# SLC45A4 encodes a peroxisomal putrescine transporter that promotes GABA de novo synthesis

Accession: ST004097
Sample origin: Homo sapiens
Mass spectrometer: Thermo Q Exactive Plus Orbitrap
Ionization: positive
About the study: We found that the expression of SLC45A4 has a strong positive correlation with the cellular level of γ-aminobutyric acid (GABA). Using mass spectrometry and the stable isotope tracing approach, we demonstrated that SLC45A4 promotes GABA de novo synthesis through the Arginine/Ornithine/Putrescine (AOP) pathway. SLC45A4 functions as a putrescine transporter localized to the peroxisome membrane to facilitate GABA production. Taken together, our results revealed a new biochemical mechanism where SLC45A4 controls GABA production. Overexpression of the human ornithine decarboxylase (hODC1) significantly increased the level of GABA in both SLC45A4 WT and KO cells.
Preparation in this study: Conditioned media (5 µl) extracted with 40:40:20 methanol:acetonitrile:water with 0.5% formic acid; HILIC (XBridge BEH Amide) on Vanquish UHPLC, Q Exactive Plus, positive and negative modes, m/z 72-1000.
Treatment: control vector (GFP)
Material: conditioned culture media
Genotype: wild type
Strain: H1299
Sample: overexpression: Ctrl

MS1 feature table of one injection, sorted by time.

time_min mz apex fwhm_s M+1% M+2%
4.42 544.904 6.8e4 8 - -
4.42 567.903 6.7e4 3 - -
4.42 120.102 5.7e4 11 - -
4.42 181.134 5.7e4 49 - -
4.42 293.196 5.6e4 110 - -
4.42 595.934 5.3e4 3 - -
4.42 400.254 4.9e4 16 - -
4.42 267.196 5.3e4 34 - -
4.42 536.859 5.1e4 3 - -
4.42 158.191 5.0e4 19 - -
4.43 198.149 5.3e4 33 - -
4.44 103.087 1.0e5 35 - -
4.44 224.186 9.0e4 92 - -
4.44 121.040 5.5e4 47 - -
4.45 492.317 3.5e5 10 30 -
4.45 230.079 2.9e5 96 - -
4.45 257.100 2.3e5 27 - -
4.45 358.207 1.6e5 26 - -
4.45 306.264 5.9e4 37 - -
4.45 496.305 4.9e4 50 - -
4.45 168.138 4.9e4 29 - -
4.45 74.061 4.8e4 50 - -
4.45 219.110 1.3e5 29 - -
4.45 177.038 8.2e4 15 - -
4.45 408.223 4.8e4 5 - -
4.45 259.105 4.8e4 7 - -
4.46 176.066 4.8e4 7 - -
4.47 152.203 3.1e5 19 - -
4.47 314.181 2.9e5 16 - -
4.47 167.013 1.3e5 17 - -
4.47 151.197 1.3e5 14 - -
4.47 150.179 9.7e4 14 - -
4.47 84.056 9.3e4 36 - -
4.47 111.067 8.1e4 18 - -
4.47 129.139 7.4e4 27 - -
4.47 166.098 6.4e4 102 - -
4.47 264.254 5.6e4 70 - -
4.47 204.102 4.8e4 56 - -
4.48 106.087 1.6e5 37 - -
4.48 93.022 6.1e4 61 - -
4.48 207.159 9.9e4 29 - -
4.48 222.149 6.3e4 38 - -
4.49 114.103 2.9e5 73 - -
4.49 235.154 8.1e4 31 - -
4.49 555.924 8.4e4 2 - -
4.49 562.895 6.4e4 2 - -
4.49 544.904 6.2e4 1 - -
4.49 542.894 6.0e4 2 - -
4.49 228.196 5.8e4 32 - -
4.49 179.128 5.5e4 34 - -
4.49 521.868 5.1e4 1 - -
4.49 559.920 5.0e4 2 - -
4.50 174.149 5.9e4 42 - -
4.50 126.067 5.8e4 47 - -
4.51 101.060 7.1e4 78 - -
4.51 167.107 5.0e4 19 - -
4.51 75.101 4.9e4 9 - -
4.51 175.097 4.9e4 34 - -
4.51 200.128 1.1e5 43 - -
4.51 133.099 8.5e4 13 - -
4.51 209.129 7.1e4 24 - -
4.51 164.079 7.1e4 34 - -
4.51 141.066 6.6e4 42 - -
4.51 156.102 6.1e4 43 - -
4.51 172.097 4.7e4 14 - -
4.52 135.003 1.2e5 5 - -
4.52 105.034 1.1e5 40 - -
4.52 112.113 7.4e4 51 - -
4.52 115.076 6.5e4 33 - -
4.52 168.077 6.0e4 12 - -
4.52 267.172 5.7e4 34 - -
4.52 280.176 5.5e4 16 - -
4.52 107.071 5.3e4 102 - -
4.52 129.019 5.0e4 9 - -
4.52 332.183 5.0e4 8 - -
4.53 158.118 1.2e5 13 - -
4.53 206.139 1.1e5 43 - -
4.53 252.171 8.4e4 30 - -
4.53 235.118 7.9e4 11 - -
4.53 245.095 7.7e4 11 - -
4.53 185.081 7.0e4 18 - -
4.53 188.128 6.5e4 43 - -
4.53 198.186 6.1e4 55 - -
4.53 186.113 5.6e4 37 - -
4.53 256.155 5.4e4 27 - -
4.53 123.081 5.0e4 11 - -
4.53 315.123 2.2e5 30 - -
4.53 148.097 1.6e5 34 - -
4.53 173.129 1.4e5 19 - -
4.53 212.165 7.8e4 75 - -
4.53 244.998 7.7e4 8 - -
4.53 680.480 6.0e4 27 - -
4.53 157.170 5.9e4 37 - -
4.53 291.253 5.1e4 15 - -
4.53 153.077 4.8e4 30 - -
4.54 253.128 2.8e5 6 - -
4.54 208.044 2.6e5 34 - -
4.54 226.180 2.0e5 34 - -
4.54 156.139 1.7e5 32 - -
4.54 183.052 7.2e4 95 - -
